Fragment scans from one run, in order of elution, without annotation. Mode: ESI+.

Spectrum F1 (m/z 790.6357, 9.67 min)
>10%: m/z 105.0664 112.0863 121.0988 123.1134 134.0862 173.0870 179.1021 187.0734 219.0562 233.0771 281.1529 309.2761 310.2846 311.2974 335.2858 337.1012 337.1815 420.2930 445.8176 461.3098 484.6787 591.4542 620.4666 627.0059 639.4532 706.4809 707.9296 788.6547

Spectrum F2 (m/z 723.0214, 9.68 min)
>10%: m/z 173.1523 231.1935 283.2612 284.2658 337.1001 381.1070 714.0385 714.5372 719.6280 720.4968 720.6309 721.3209
<10%: m/z 134.0930 233.1682 248.1778 359.2207 365.1287 381.2593 399.1747 575.5031 709.5543 716.5203 717.0072 719.5963 719.6088 720.0103 720.8646 721.4706

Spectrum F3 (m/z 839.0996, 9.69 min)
>10%: m/z 115.1081 117.0876 118.0984 139.0721 173.1508 185.1359 189.1440 221.1503 227.2014 241.2115 283.2581 297.0988 309.2754 310.2817 311.2968 312.3037 316.9091 416.3364 504.3608 604.4269 651.4796 728.0233 834.6779 835.7023 836.3063 836.6202 836.7073 837.5981

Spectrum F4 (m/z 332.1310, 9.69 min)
>10%: m/z 105.0320 149.0583 150.0600
<10%: m/z 80.9364 106.0304 107.9697 148.9845 151.0641 167.1464 196.8587 209.1150 217.0831 267.1522 275.1909 297.1763 330.2120

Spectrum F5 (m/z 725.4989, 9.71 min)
>10%: m/z 115.1105 173.1516 722.5502 723.0534 723.5556
<10%: m/z 117.0889 175.1334 231.1956 233.1724 269.7196 283.2575 284.2651 289.2346 295.2591 299.2364 337.0979 365.1305 714.0459 714.5422 716.5146 721.6298 722.3270 722.6356

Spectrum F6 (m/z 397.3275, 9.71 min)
>10%: m/z 98.9842 115.0587 121.1031 123.0824 124.9977 145.1021 154.0821 175.9549 195.1189 196.1201 199.0710 211.1282 225.0880 237.1834 242.8414 269.8574 299.1618 338.1172 353.2787 354.9808 377.3213 379.3399 383.2726

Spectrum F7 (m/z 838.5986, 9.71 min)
>10%: m/z 115.1088 117.0892 173.1503 231.1952 233.1718 261.2012 289.2351 297.0985 309.2779 310.2807 311.2833 834.7075 835.5458 835.6561 835.7083 836.5621 836.7122 836.8176
<10%: m/z 137.0909 231.1535 279.0789 347.2776 357.2734 365.7978 545.4525 714.9819 830.6063 833.2154

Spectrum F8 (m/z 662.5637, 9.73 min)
>10%: m/z 227.1979 228.2017 255.2301 269.2424 283.2618 284.2658 310.2830 311.2898 321.2451 659.5946 660.5645 660.6064
<10%: m/z 132.0907 148.1169 173.1575 193.0915 241.2125 255.1572 309.2774 312.2918 322.2830 366.1439 409.0782 417.2900 489.3114 643.6023 658.5825 659.5276

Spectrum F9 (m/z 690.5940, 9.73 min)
>10%: m/z 99.0436 184.8870 199.1655 227.1970 229.9581 255.2291 256.2364 261.1980 262.2465 269.2407 283.2624 284.2656 295.2565 297.2713 297.3063 301.1444 309.2763 310.2773 351.1120 503.3073 673.5926 686.5161 687.5192 687.6458 688.0165 688.5208 688.6390 689.0205

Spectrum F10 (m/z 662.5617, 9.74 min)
>10%: m/z 227.1974 228.2068 255.2305 269.2426 283.2604 284.2630 309.2736 337.1071 365.1352 645.5662 660.5919
<10%: m/z 115.1113 139.1143 173.1575 187.1132 255.2748 257.2417 270.2135 270.2474 281.2426 301.2613 310.2799 311.2785 312.2941 386.2951 578.4829 644.5803 646.5700

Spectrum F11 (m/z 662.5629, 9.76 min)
>10%: m/z 227.1989 255.2289 256.2321 269.2449 281.2461 283.2617 284.2617 309.2769 310.2790 313.3045 365.1324 660.5887
<10%: m/z 97.1023 112.1240 228.2030 243.1747 257.2419 270.2454 285.2612 297.2755 311.2955 327.0691 482.3787 574.4253 577.4666 614.4438 645.5711 646.6183

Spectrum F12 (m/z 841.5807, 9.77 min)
>10%: m/z 115.1118 117.0875 173.1497 227.1975 231.1899 233.1723 838.1054 838.6349 839.1351 839.6393 839.7686
<10%: m/z 174.1635 214.1490 280.0835 283.2634 311.2096 341.2750 359.7617 371.2368 407.3589 427.2954 463.3014 510.3432 651.4764 770.6760 803.6121 830.6284 838.5035

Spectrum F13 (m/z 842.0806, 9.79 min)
>10%: m/z 115.1095 173.1509 233.1716 838.6355 839.1353 839.6402 840.1369
<10%: m/z 175.1313 243.1760 247.2024 279.0863 299.2634 301.2132 327.7632 341.2565 356.7849 364.3314 365.1324 445.3077 488.3354 561.3983 704.6249 727.4916 837.9276 838.8755 838.9258 838.9951 839.8177

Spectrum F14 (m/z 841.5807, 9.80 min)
>10%: m/z 115.1119 117.0900 173.1513 233.1692 838.6360 839.1387 839.6405
<10%: m/z 118.0941 231.1950 232.1966 243.1741 280.0871 298.2913 350.0057 387.2671 445.3138 518.0846 542.5779 547.3630 692.9913 824.6301 831.4037 836.2181 837.5753 838.0611 838.4491 839.5060 839.8635

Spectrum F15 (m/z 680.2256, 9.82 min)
>10%: m/z 337.1017 338.1056 365.1343 366.1379
<10%: m/z 283.2590 367.1381 676.6024 677.5737

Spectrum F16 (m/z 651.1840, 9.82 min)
>10%: m/z 227.1978 337.1036 338.1050
<10%: m/z 107.9637 147.1098 163.0770 173.1583 186.1193 216.1002 233.1774 239.0674 259.9050 262.1117 263.2427 279.2348 283.2103 312.0019 339.1068 340.2589 355.1389 359.8791 383.2770 425.8958 487.3306 647.6240 649.1428 649.4824 649.5707

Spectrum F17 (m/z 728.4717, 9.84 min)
>10%: m/z 725.0278 725.5310 726.0304 726.5345 726.5883
<10%: m/z 115.1086 117.0886 173.1510 233.1754 253.2149 309.2743 311.2190 337.1041 365.1329 369.2598 429.2843 656.8566 717.0060 724.4068 724.5485 726.7289

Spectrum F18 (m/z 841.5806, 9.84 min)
>10%: m/z 173.1528 233.1691 838.6340 839.1381 839.6372
<10%: m/z 115.1098 116.1137 117.0891 118.0940 157.1177 174.1561 175.1274 214.1579 231.1936 269.7171 289.2442 292.2115 297.2310 298.7343 311.2119 337.0988 367.2634 426.3263 430.2598 498.9036 834.7029 838.5117 839.8401

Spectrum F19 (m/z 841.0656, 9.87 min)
>10%: m/z 115.1095 173.1517 231.1938 233.1741 243.9415 838.6342 839.1343
<10%: m/z 137.8626 157.1650 185.1313 214.1550 226.9466 234.1679 235.1059 238.9104 242.9251 337.1029 347.2844 365.1316 431.2830 521.0117 665.6290 699.4434 706.3748 717.5415 833.0951 837.6273 838.4771

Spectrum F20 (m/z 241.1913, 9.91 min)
>10%: m/z 105.0276 114.9543 123.1155 141.1430 163.0727 164.0736 181.0309 184.8844 185.1116 189.0901 203.0576 204.0532 208.0543 214.9879 216.9426 218.9384 218.9825 222.1241 223.1267 223.8787 225.8643

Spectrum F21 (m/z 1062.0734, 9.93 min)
>10%: m/z 112.0833 141.1121 142.1147
<10%: m/z 97.0690 109.0632 131.0826 217.0772 245.0275 340.7648 350.8577 497.0380 541.1104 645.4243 754.9883 853.8642 915.0037 995.9215 1032.9258

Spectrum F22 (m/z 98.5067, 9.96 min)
>10%: m/z 88.5105 89.5048 90.0085 90.1964 90.5043

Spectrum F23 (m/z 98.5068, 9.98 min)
>10%: m/z 90.0061

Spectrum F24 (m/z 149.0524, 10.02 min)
>10%: m/z 105.0269 106.0331 149.0518
<10%: m/z 90.9419 108.9549 110.9525 112.9484 113.0898 113.9577 116.9668 123.9613 126.9648 128.9447 129.9302 130.0011 130.9600 131.9298 131.9960 134.9498 137.9549 138.0366

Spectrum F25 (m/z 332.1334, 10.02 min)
>10%: m/z 105.0281 149.0517 150.0544
<10%: m/z 106.0337 127.8582 148.9855 150.9854 181.0874 203.9055 224.8788 248.8894 265.0020 267.0156 267.8902 278.1819 282.8703 284.8667 288.9583 309.8850 317.8415

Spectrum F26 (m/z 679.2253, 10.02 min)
>10%: m/z 337.0880 338.0900 365.1184 366.1208
<10%: m/z 163.0573 236.9531 324.1245 339.0947 362.2247 364.9314 367.1231 408.0727 428.0506 598.6818

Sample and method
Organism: Homo sapiens
Acquired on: maXis
Sample: material: skin swab
Study: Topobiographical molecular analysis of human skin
